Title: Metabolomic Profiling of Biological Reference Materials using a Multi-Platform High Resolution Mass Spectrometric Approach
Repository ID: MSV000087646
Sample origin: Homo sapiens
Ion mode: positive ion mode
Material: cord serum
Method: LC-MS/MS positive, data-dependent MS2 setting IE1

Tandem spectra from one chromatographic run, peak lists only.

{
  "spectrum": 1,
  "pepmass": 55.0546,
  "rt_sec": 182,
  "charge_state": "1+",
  "peaks": [[55.0546, 100], [53.0389, 36], [53.0026, 15], [53.0138, 3], [51.2935, 1]]
}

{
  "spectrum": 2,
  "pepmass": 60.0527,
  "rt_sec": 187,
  "peaks": [[60.0446, 100], [60.0528, 84], [60.0810, 59], [59.9305, 2], [59.5314, 1]]
}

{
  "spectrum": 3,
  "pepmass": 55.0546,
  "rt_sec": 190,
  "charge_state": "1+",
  "peaks": [[55.0546, 100], [53.0390, 38], [53.0026, 17], [51.0233, 2]]
}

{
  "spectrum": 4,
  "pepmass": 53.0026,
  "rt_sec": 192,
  "peaks": [[53.0026, 100], [51.0233, 2], [50.0155, 1]]
}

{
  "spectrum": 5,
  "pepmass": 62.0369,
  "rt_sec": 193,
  "peaks": [[61.9794, 100], [62.0433, 38], [62.0369, 24], [62.0321, 6]]
}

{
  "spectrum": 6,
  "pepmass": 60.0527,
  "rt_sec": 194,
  "peaks": [[60.0527, 100], [54.0058, 1]]
}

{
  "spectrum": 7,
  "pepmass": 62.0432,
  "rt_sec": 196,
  "peaks": [[62.0433, 100], [60.3954, 3], [56.2593, 2]]
}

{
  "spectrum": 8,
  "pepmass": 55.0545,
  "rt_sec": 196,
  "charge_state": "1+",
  "peaks": [[55.0546, 100], [53.0389, 40], [53.0026, 15], [51.0233, 3]]
}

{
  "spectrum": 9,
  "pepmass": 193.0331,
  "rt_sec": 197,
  "peaks": [[150.0274, 100], [164.9840, 14], [167.9733, 6], [175.0693, 6], [57.9243, 5]]
}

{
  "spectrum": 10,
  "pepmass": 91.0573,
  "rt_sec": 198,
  "peaks": [[72.9371, 100], [91.0580, 92], [73.0468, 30], [79.0210, 8], [81.0003, 6], [65.0387, 5], [61.0106, 4]]
}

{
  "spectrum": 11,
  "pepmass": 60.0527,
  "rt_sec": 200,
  "peaks": [[60.0528, 100], [54.0059, 2]]
}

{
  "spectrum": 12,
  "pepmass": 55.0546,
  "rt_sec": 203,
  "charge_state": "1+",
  "peaks": [[55.0546, 100], [53.0389, 37], [53.0025, 15], [53.0138, 2], [51.0234, 1]]
}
